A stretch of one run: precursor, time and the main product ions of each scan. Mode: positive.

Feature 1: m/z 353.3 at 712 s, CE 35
strong (>30%): 352.9

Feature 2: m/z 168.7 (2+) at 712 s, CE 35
strong (>30%): 168.3

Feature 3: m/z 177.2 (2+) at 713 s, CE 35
strong (>30%): 176.7

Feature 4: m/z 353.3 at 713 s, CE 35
strong (>30%): 352.9

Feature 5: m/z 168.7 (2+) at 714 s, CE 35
strong (>30%): 168.2

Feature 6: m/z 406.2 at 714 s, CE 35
strong (>30%): 226.6 388.4 405.9
medium (5-30%): 243.7 387.7
weak (<5%): 386.9

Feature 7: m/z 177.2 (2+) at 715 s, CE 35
strong (>30%): 177.3
medium (5-30%): 168.2

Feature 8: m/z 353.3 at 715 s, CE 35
strong (>30%): 352.9

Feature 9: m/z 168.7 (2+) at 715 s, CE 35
strong (>30%): 168.3

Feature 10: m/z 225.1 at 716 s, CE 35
strong (>30%): 224.6

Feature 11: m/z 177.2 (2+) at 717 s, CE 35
strong (>30%): 176.7
medium (5-30%): 177.3

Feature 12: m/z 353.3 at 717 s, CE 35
strong (>30%): 352.9

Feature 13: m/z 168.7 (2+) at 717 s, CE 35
strong (>30%): 168.3
weak (<5%): 160.3

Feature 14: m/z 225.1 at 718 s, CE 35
strong (>30%): 206.8
medium (5-30%): 206.2

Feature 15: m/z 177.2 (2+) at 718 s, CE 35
strong (>30%): 177.3
medium (5-30%): 168.2

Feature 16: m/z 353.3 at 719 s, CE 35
strong (>30%): 352.9

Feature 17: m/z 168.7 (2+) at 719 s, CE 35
strong (>30%): 168.4

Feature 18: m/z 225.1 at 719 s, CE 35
strong (>30%): 210.8

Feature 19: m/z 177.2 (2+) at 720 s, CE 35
strong (>30%): 176.8

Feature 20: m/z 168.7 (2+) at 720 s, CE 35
strong (>30%): 168.3

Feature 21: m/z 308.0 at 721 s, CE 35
strong (>30%): 289.8 290.8
medium (5-30%): 166.9 168.8 248.1 261.7 279.9
weak (<5%): 197.9 265.3

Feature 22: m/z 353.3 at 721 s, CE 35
strong (>30%): 352.9

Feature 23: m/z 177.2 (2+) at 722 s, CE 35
strong (>30%): 176.8
weak (<5%): 177.4

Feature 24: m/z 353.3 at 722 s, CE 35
strong (>30%): 334.7

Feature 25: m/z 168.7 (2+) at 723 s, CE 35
strong (>30%): 168.3

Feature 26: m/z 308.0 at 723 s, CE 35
strong (>30%): 248.7 289.7
medium (5-30%): 236.9 261.2
weak (<5%): 263.9

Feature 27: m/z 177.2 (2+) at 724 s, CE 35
strong (>30%): 177.3
medium (5-30%): 168.4

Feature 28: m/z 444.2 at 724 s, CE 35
strong (>30%): 281.7

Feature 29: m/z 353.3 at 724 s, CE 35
strong (>30%): 352.9

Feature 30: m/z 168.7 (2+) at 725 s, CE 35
strong (>30%): 168.3

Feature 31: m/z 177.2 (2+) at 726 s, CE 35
strong (>30%): 176.7
medium (5-30%): 177.3

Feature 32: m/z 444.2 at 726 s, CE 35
strong (>30%): 281.7

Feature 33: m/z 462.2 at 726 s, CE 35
strong (>30%): 443.7

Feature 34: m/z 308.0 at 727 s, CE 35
strong (>30%): 247.9 262.7 266.8 271.8 279.8
medium (5-30%): 199.9 261.7 270.0

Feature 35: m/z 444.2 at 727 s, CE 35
strong (>30%): 281.7

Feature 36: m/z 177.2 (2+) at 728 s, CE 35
strong (>30%): 176.7

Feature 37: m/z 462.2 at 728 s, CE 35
strong (>30%): 443.7
medium (5-30%): 462.0

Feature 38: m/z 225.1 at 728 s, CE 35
strong (>30%): 206.8

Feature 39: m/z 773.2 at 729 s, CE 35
strong (>30%): 464.6 610.5 626.5
medium (5-30%): 302.7 448.7

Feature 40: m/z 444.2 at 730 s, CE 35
strong (>30%): 281.8

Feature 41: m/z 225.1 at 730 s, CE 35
strong (>30%): 202.9 207.9

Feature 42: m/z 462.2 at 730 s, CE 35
strong (>30%): 443.7

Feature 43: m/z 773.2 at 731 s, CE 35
strong (>30%): 464.6 610.6 626.5
medium (5-30%): 302.7 448.8

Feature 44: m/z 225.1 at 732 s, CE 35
strong (>30%): 206.7

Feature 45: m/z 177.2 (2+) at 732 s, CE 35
strong (>30%): 177.4
medium (5-30%): 168.4

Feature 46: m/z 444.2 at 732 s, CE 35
strong (>30%): 281.7 426.5

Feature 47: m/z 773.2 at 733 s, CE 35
strong (>30%): 464.6 610.5 626.6
medium (5-30%): 302.8 448.8

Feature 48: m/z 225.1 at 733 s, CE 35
strong (>30%): 178.8

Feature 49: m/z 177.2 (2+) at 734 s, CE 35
strong (>30%): 177.3
medium (5-30%): 168.3

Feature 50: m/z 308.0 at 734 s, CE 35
strong (>30%): 289.7 290.7
medium (5-30%): 272.7
weak (<5%): 234.9

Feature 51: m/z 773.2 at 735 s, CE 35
strong (>30%): 464.7 610.6 626.4
medium (5-30%): 302.7 448.8

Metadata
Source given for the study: Solanum lycopersicum
Mass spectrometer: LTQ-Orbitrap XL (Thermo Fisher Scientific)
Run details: tissue: fruit; cultivar: Micro-Tom; organism: Solanum lycopersicum
Data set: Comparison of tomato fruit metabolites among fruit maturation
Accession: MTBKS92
